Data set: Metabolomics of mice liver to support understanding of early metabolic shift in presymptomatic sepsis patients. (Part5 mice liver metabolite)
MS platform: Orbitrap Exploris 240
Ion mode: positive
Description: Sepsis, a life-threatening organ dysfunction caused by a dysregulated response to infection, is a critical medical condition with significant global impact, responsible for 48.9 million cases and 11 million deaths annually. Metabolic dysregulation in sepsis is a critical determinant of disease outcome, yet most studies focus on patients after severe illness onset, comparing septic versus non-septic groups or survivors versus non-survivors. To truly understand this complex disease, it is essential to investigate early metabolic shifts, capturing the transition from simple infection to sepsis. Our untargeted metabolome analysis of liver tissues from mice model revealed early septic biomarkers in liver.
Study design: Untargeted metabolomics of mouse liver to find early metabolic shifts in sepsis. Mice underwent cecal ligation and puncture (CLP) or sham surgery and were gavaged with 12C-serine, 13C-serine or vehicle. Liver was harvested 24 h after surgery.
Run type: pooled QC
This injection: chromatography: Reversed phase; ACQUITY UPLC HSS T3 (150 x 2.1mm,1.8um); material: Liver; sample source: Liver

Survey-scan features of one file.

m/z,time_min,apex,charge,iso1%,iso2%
84.044,1.19,1.6e6,1,7,-
120.102,1.20,1.2e8,1,0,-
102.091,1.20,7.2e6,1,6,-
121.105,1.20,6.8e6,1,3,-
227.114,1.20,1.5e6,1,9,-
175.119,1.21,2.3e7,1,6,-
280.092,1.21,1.6e6,1,14,-
74.060,1.21,1.5e6,-,-,-
258.110,1.22,8.9e7,1,10,1
192.123,1.22,4.0e6,1,9,-
157.170,1.22,1.7e6,1,13,-
102.055,1.22,1.5e6,1,5,-
198.097,1.23,1.4e7,1,8,1
148.060,1.23,1.1e7,1,6,-
180.087,1.23,7.5e6,1,8,-
170.092,1.23,5.1e6,1,8,-
198.124,1.23,3.2e6,1,11,-
145.050,1.23,2.1e6,1,8,-
85.028,1.23,1.8e6,1,5,-
163.060,1.23,1.5e6,1,8,-
203.053,1.24,2.0e7,1,8,1
219.027,1.24,5.4e6,1,7,7
383.116,1.24,4.8e6,1,16,6
234.108,1.24,2.8e6,-,-,-
262.151,1.24,2.6e6,-,-,-
232.140,1.24,2.2e6,-,-,-
104.107,1.28,1.9e8,1,6,-
221.186,1.28,1.7e7,1,11,-
118.086,1.29,1.9e8,1,0,-
235.165,1.29,1.4e7,1,12,-
119.090,1.29,1.1e7,1,2,-
246.156,1.32,5.7e6,1,11,-
173.042,1.32,2.5e6,1,6,-
198.089,1.33,6.8e6,1,7,-
244.079,1.33,2.6e6,1,10,-
246.181,1.34,1.7e7,1,12,-
204.087,1.34,4.2e6,1,11,-
113.000,1.34,3.0e6,-,-,-
187.037,1.34,2.9e6,1,5,-
126.055,1.34,1.6e6,1,7,-
218.114,1.34,1.5e6,-,-,-
104.071,1.36,7.6e6,1,5,-
87.044,1.36,4.0e6,-,-,-
86.060,1.36,2.2e6,-,-,-
171.169,1.39,2.7e8,1,8,1
170.163,1.39,2.9e6,-,-,-
162.112,1.40,3.2e8,1,7,-
103.039,1.40,7.1e6,1,4,-
202.078,1.40,1.9e6,1,11,-
102.091,1.40,1.6e6,-,-,-
360.150,1.46,2.0e6,1,14,4
116.071,1.47,7.7e7,1,0,-
117.074,1.47,4.2e6,1,2,-
162.076,1.47,1.7e6,1,6,-
337.161,1.47,1.5e6,1,16,-
137.071,1.49,3.7e6,1,9,-
204.087,1.51,3.5e6,1,9,1
138.055,1.51,3.2e6,1,9,-
186.076,1.51,2.9e6,1,9,-
244.079,1.51,2.2e6,1,11,2
132.077,1.55,6.0e7,1,4,1
118.086,1.55,8.7e6,1,5,-
427.095,1.55,4.5e6,1,21,-
144.102,1.55,4.2e6,1,7,-
114.066,1.55,3.7e6,-,-,-
146.118,1.55,3.6e6,-,-,-
189.135,1.55,2.6e6,1,9,-
90.055,1.55,2.5e6,1,3,-
246.181,1.56,2.0e6,-,-,-
134.118,1.59,7.8e6,1,7,-
230.096,1.61,2.6e7,1,9,4
186.106,1.61,2.3e6,1,9,4
161.092,1.64,1.6e6,1,6,-
117.959,1.74,1.6e6,1,1,-
203.150,1.75,1.6e7,1,8,-
118.086,1.83,1.3e7,1,6,-
72.081,1.84,1.2e7,1,5,-
160.133,1.84,2.1e6,1,9,-
278.153,1.85,1.5e6,1,13,-
265.112,1.87,1.4e7,1,12,4
198.209,1.89,4.6e6,2,26,-
224.128,1.90,8.0e6,1,13,1
274.187,1.92,3.9e6,1,11,-
162.076,1.93,1.2e7,1,7,-
116.071,1.93,2.7e6,1,6,-
130.050,1.93,2.6e6,1,6,-
212.113,1.96,1.7e7,1,9,2
217.068,1.96,1.0e7,1,9,2
411.147,1.96,4.4e6,1,19,7
180.087,1.96,3.3e6,1,9,1
145.050,1.96,3.0e6,1,7,1
163.060,1.96,1.5e6,1,8,2
85.028,1.96,1.5e6,1,5,-
162.076,2.07,1.6e6,1,6,-
232.165,2.08,1.7e6,1,10,-
160.133,2.16,2.2e7,1,9,-
246.145,2.16,1.8e6,1,10,-
219.134,2.21,1.5e6,1,10,-
150.058,2.33,6.9e6,1,6,5
133.032,2.33,2.1e6,1,5,5
204.123,2.47,2.5e7,1,10,1
117.959,2.54,1.5e6,-,-,-
130.050,2.63,6.9e6,1,7,1
172.097,2.68,3.4e6,1,9,-
114.055,2.68,1.6e6,1,5,-
146.092,2.84,2.0e6,1,5,-
189.123,3.08,1.7e6,1,8,-
117.959,3.21,1.7e6,-,-,-
117.959,3.36,1.5e6,-,-,-
117.959,3.60,1.5e6,-,-,-
117.959,3.66,1.5e6,-,-,-
86.096,3.81,2.2e6,1,10,-
132.102,3.83,4.4e6,1,7,-
86.096,3.83,3.8e6,1,5,-
142.165,4.03,9.6e6,1,6,1
96.159,4.03,4.9e6,1,6,-
132.102,4.19,1.6e7,1,0,-
86.096,4.19,1.2e7,1,5,-
222.112,4.23,3.2e6,1,12,-
137.046,4.29,4.0e7,1,7,1
159.028,4.29,3.2e6,1,6,-
80.050,4.29,2.4e6,1,6,-
273.084,4.29,1.8e6,1,15,-
224.128,4.30,2.1e7,1,13,1
248.149,4.30,3.9e6,1,12,-
288.203,4.31,2.4e6,1,12,-
112.051,4.39,2.7e6,-,-,-
219.134,4.41,3.3e6,1,10,-
182.081,4.42,7.1e6,1,10,-
165.055,4.42,3.1e6,1,9,-
338.182,4.43,2.4e6,1,15,-
288.203,4.44,8.5e6,1,13,1
221.095,4.46,1.7e6,1,9,4
310.176,4.48,1.6e6,1,18,-
307.083,4.51,9.9e6,2,30,-
213.123,4.51,9.6e6,1,11,1
613.159,4.51,7.3e6,1,29,18
292.685,4.51,4.0e6,2,28,-
279.101,4.51,2.3e6,-,-,-
202.180,4.52,2.5e7,1,12,-
306.155,4.52,1.5e7,1,14,2
261.144,4.53,1.3e7,-,-,-
377.197,4.53,2.5e6,1,16,-
371.113,4.53,1.7e6,-,-,-
282.120,4.53,1.5e6,1,11,3
204.134,4.54,1.9e6,1,7,-
248.149,4.56,1.6e7,1,11,1
262.153,4.56,5.0e6,2,26,-
247.129,4.56,1.9e6,1,12,-
153.041,4.57,4.1e6,1,8,-
397.219,4.58,1.6e6,1,19,-
260.160,4.59,3.6e6,1,13,-
175.108,4.59,1.7e6,-,-,-
233.150,4.60,4.3e6,1,10,-
113.035,4.61,1.5e7,1,4,1
267.059,4.61,1.3e7,1,10,-
171.149,4.61,1.1e7,1,9,-
245.077,4.61,6.1e6,1,10,-
306.155,4.61,2.6e6,1,13,-
350.181,4.62,3.6e6,1,16,3
221.095,4.62,1.5e6,-,-,-
338.182,4.66,2.1e6,1,15,-
247.129,4.66,1.8e6,1,11,-
260.160,4.68,1.0e7,1,12,-
123.055,4.73,1.6e8,1,0,-
124.059,4.73,1.1e7,1,2,-
185.165,4.74,2.9e6,1,11,-
194.118,4.76,7.7e6,1,12,-
233.149,4.76,4.8e6,1,11,-
294.181,4.76,1.6e6,1,15,-
218.139,4.79,1.5e7,1,11,1
288.203,4.83,3.8e6,1,13,1
276.144,4.84,1.1e7,1,12,-
261.144,4.93,2.3e6,1,12,-
153.066,4.94,4.0e6,1,7,-
356.745,4.95,2.4e6,2,38,-
445.241,4.99,1.8e6,3,70,-
203.139,5.01,4.6e6,1,10,-
288.203,5.02,4.0e6,1,14,-
431.141,5.03,2.9e6,1,19,-
247.111,5.03,2.8e6,1,10,4
379.753,5.04,4.9e6,2,35,-
261.144,5.04,4.3e6,1,12,-
137.046,5.05,4.2e7,1,7,1
537.169,5.05,1.7e7,1,28,7
269.088,5.05,1.5e7,1,12,2
559.151,5.05,1.2e7,1,28,7
322.187,5.05,8.6e6,1,14,1
262.165,5.05,3.3e6,1,12,-
529.225,5.05,1.9e6,-,-,-
362.086,5.06,5.1e6,1,12,-
307.044,5.06,1.5e6,1,13,7
291.070,5.07,4.2e6,1,13,2
314.091,5.10,2.7e6,2,30,-
288.203,5.11,2.0e6,1,14,-
203.139,5.13,5.3e6,1,10,-
86.096,5.13,1.8e6,1,5,-
151.096,5.15,1.8e6,1,7,-
137.046,5.19,5.5e6,1,7,-
184.060,5.19,4.1e6,1,8,-
487.299,5.20,2.0e6,1,25,6
189.123,5.25,8.8e6,1,9,-
86.096,5.25,1.5e6,1,5,-
549.617,5.26,4.2e6,3,80,-
578.627,5.30,2.9e6,3,85,-
253.118,5.30,2.5e6,1,13,-
235.111,5.31,1.5e6,1,10,-
217.155,5.33,8.8e6,1,11,-
501.230,5.34,1.5e6,-,-,-
153.041,5.35,1.4e7,1,6,1
285.083,5.35,9.8e6,1,12,2
307.065,5.35,5.3e6,1,12,2
294.145,5.36,1.6e6,1,17,-
290.160,5.37,1.8e7,1,14,2
362.211,5.37,4.3e6,2,38,-
268.104,5.38,5.1e6,1,11,1
375.235,5.41,2.9e6,1,15,-
243.183,5.42,4.7e6,2,30,-
267.134,5.44,1.8e6,1,14,-
260.160,5.44,1.6e6,1,11,-
164.074,5.45,3.3e6,1,8,3
334.186,5.45,3.1e6,1,16,-
391.201,5.45,1.8e6,1,17,-
174.136,5.52,7.5e7,1,9,1
128.131,5.52,2.5e7,1,8,-
127.125,5.52,5.4e6,-,-,-
196.118,5.52,1.8e6,1,8,-
173.130,5.53,4.6e6,-,-,-
232.154,5.54,4.6e6,1,12,3
359.240,5.54,4.3e6,1,16,-
221.095,5.54,2.5e6,1,9,-
322.187,5.55,4.1e6,1,17,-
334.186,5.55,3.2e6,1,17,-
227.139,5.56,7.0e6,1,12,-
166.086,5.57,4.4e7,1,10,-
120.081,5.57,2.5e7,1,8,-
347.193,5.57,1.6e6,1,15,-
249.127,5.60,4.0e6,1,12,4
288.192,5.62,1.7e6,1,15,-
243.183,5.63,5.8e6,2,30,-
369.255,5.63,2.1e6,2,39,-
133.061,5.63,1.7e6,-,-,-
302.219,5.64,1.7e6,1,15,-
253.118,5.65,6.0e6,1,12,-
295.129,5.65,1.5e6,1,15,-
195.123,5.67,6.9e6,1,8,-
281.150,5.67,3.0e6,1,14,-
334.186,5.67,2.3e6,1,18,-
219.134,5.69,3.8e6,1,9,-
203.139,5.73,3.4e6,1,10,-
246.145,5.74,2.3e6,1,10,-
220.118,5.79,3.4e7,1,9,1
242.100,5.79,5.4e6,1,9,-
260.160,5.79,4.2e6,1,12,-
237.123,5.80,4.5e6,1,12,-
196.097,5.82,3.4e6,1,10,-
223.108,5.86,2.3e6,1,11,-
203.139,5.87,8.0e6,1,10,-
304.175,5.89,1.1e7,1,16,2
233.149,5.89,8.0e6,1,11,-
384.772,5.89,1.5e6,2,50,-
316.212,5.90,5.8e6,1,18,-
376.187,5.95,9.7e6,1,20,3
231.170,5.96,6.9e6,1,12,1
243.134,5.98,3.5e6,1,12,-
467.961,5.98,3.2e6,3,87,-
261.144,5.98,2.5e6,1,11,-
336.203,5.98,1.9e6,1,18,-
701.438,5.98,1.5e6,2,79,-
86.096,5.99,4.0e6,1,5,-
203.139,6.00,1.3e7,1,10,-
239.149,6.00,9.9e6,1,12,-
225.121,6.00,2.1e6,1,10,3
233.150,6.00,1.9e6,1,12,-
538.810,6.01,4.6e6,2,59,-
247.129,6.01,4.3e6,1,10,-
423.258,6.04,1.8e7,2,45,-
274.176,6.05,3.9e6,1,12,-
410.227,6.06,5.4e6,2,45,-
235.111,6.06,4.7e6,1,10,-
295.165,6.06,2.7e6,1,16,-
388.232,6.06,2.1e6,3,61,-
581.844,6.06,1.8e6,2,59,-
253.118,6.07,2.7e6,1,12,-
302.219,6.08,1.5e6,-,-,-
500.259,6.09,4.6e6,2,50,-
563.666,6.09,3.7e6,3,91,-
280.129,6.09,2.3e6,1,13,-
609.847,6.10,3.3e6,2,60,-
574.329,6.12,2.4e6,2,59,-
568.338,6.13,3.2e6,3,99,-
426.756,6.13,3.1e6,-,-,-
426.505,6.13,2.8e6,2,51,-
459.617,6.14,5.0e6,3,76,-
688.922,6.14,4.7e6,2,75,-
263.142,6.14,3.6e6,1,13,-
146.118,6.14,3.3e6,-,-,-
235.111,6.14,2.9e6,1,10,9
86.096,6.14,2.0e6,-,-,-
159.065,6.15,3.2e6,1,8,-
525.272,6.15,2.8e6,2,53,-
638.357,6.15,1.6e6,2,73,-
231.170,6.16,1.1e7,1,12,1
188.071,6.16,8.3e6,1,16,-
205.097,6.16,4.9e6,1,13,-
229.155,6.16,3.7e6,1,11,-
295.165,6.16,2.8e6,1,16,-
690.637,6.16,2.5e6,2,49,-
387.272,6.16,2.4e6,1,18,-
690.387,6.16,1.6e6,2,123,-
316.212,6.17,1.0e7,1,17,-
237.123,6.19,6.1e6,1,14,-
516.814,6.19,6.1e6,2,55,-
382.227,6.19,3.0e6,2,39,-
146.118,6.20,1.2e7,1,7,-
155.154,6.20,6.2e6,1,11,-
86.096,6.20,5.2e6,1,5,-
267.134,6.20,4.3e6,1,13,-
300.200,6.22,3.9e6,1,10,-
283.175,6.22,3.4e6,1,13,-
456.282,6.23,1.5e6,1,24,-
509.793,6.24,1.6e6,2,59,-
263.142,6.25,2.2e6,-,-,-
657.976,6.25,1.8e6,-,-,-
658.176,6.25,1.6e6,-,-,-
217.155,6.26,4.4e6,-,-,-
523.822,6.26,3.2e6,2,56,-
277.118,6.26,1.5e6,1,13,-
246.170,6.28,2.1e6,1,14,-
304.187,6.29,2.1e6,-,-,-
326.169,6.29,1.6e6,-,-,-
690.789,6.31,5.5e6,-,-,-
690.588,6.31,5.5e6,1,6,-
430.266,6.31,4.1e6,2,42,-
690.989,6.31,3.9e6,-,-,-
862.983,6.31,3.9e6,2,61,-
863.234,6.31,3.6e6,-,-,-
690.388,6.31,3.1e6,1,31,-
575.825,6.31,2.1e6,-,-,-
691.190,6.31,2.0e6,-,-,-
862.733,6.31,2.0e6,1,81,-
575.658,6.31,1.8e6,3,67,-
302.207,6.32,3.8e6,1,14,-
231.170,6.33,3.3e7,1,12,1
217.155,6.33,4.4e6,1,11,-
253.152,6.33,3.2e6,1,12,-
267.134,6.33,2.6e6,-,-,-
461.334,6.33,1.7e6,-,-,-
601.854,6.34,2.8e6,2,69,-
237.123,6.35,6.4e6,1,13,-
456.743,6.36,9.1e6,2,46,-
114.091,6.36,2.2e6,1,7,-
130.159,6.36,1.8e6,1,8,-
344.228,6.37,3.7e6,1,15,3
627.590,6.37,1.9e6,2,42,-
265.155,6.38,2.7e6,1,15,-
180.102,6.42,8.1e6,1,12,-
120.081,6.42,2.7e6,-,-,-
306.145,6.43,1.6e6,-,-,-
295.165,6.45,3.3e6,1,15,-
234.134,6.46,3.8e7,1,11,1
256.116,6.46,9.6e6,1,11,-
104.071,6.46,3.7e6,-,-,-
332.218,6.46,1.8e6,-,-,-
245.186,6.48,6.3e6,1,12,-
388.254,6.48,6.0e6,1,19,-
276.134,6.48,1.6e6,-,-,-
263.142,6.51,9.0e6,1,11,3
762.415,6.51,5.7e6,2,84,-
470.297,6.51,2.2e6,1,25,-
559.671,6.51,1.5e6,3,83,-
227.175,6.52,2.5e6,1,14,-
295.165,6.52,2.4e6,-,-,-
628.403,6.52,1.7e6,1,35,-
265.155,6.53,1.9e7,1,14,-
526.961,6.53,2.2e6,3,90,-
424.753,6.53,2.1e6,2,47,-
287.137,6.53,1.8e6,-,-,-
243.170,6.53,1.5e6,-,-,-
297.127,6.54,1.5e6,-,-,-
522.289,6.56,5.6e6,3,84,-
782.931,6.56,2.2e6,2,91,-
231.170,6.57,2.7e6,-,-,-
432.280,6.58,2.7e6,1,19,-
304.166,6.58,2.4e6,1,18,-
251.139,6.58,2.4e6,1,15,-
329.150,6.58,1.5e6,-,-,-
245.186,6.60,2.3e7,1,12,-
267.168,6.60,2.7e6,-,-,-
467.238,6.60,2.0e6,2,52,-
383.723,6.60,1.9e6,2,47,-
243.170,6.60,1.9e6,1,13,-
86.096,6.60,1.6e6,-,-,-
522.340,6.61,1.6e6,2,59,-
797.000,6.61,1.5e6,1,9,-
274.176,6.62,1.7e6,-,-,-
561.299,6.63,7.3e6,1,6,-
561.049,6.63,5.9e6,2,81,-
233.150,6.63,3.8e6,1,11,-
747.729,6.63,3.1e6,3,132,-
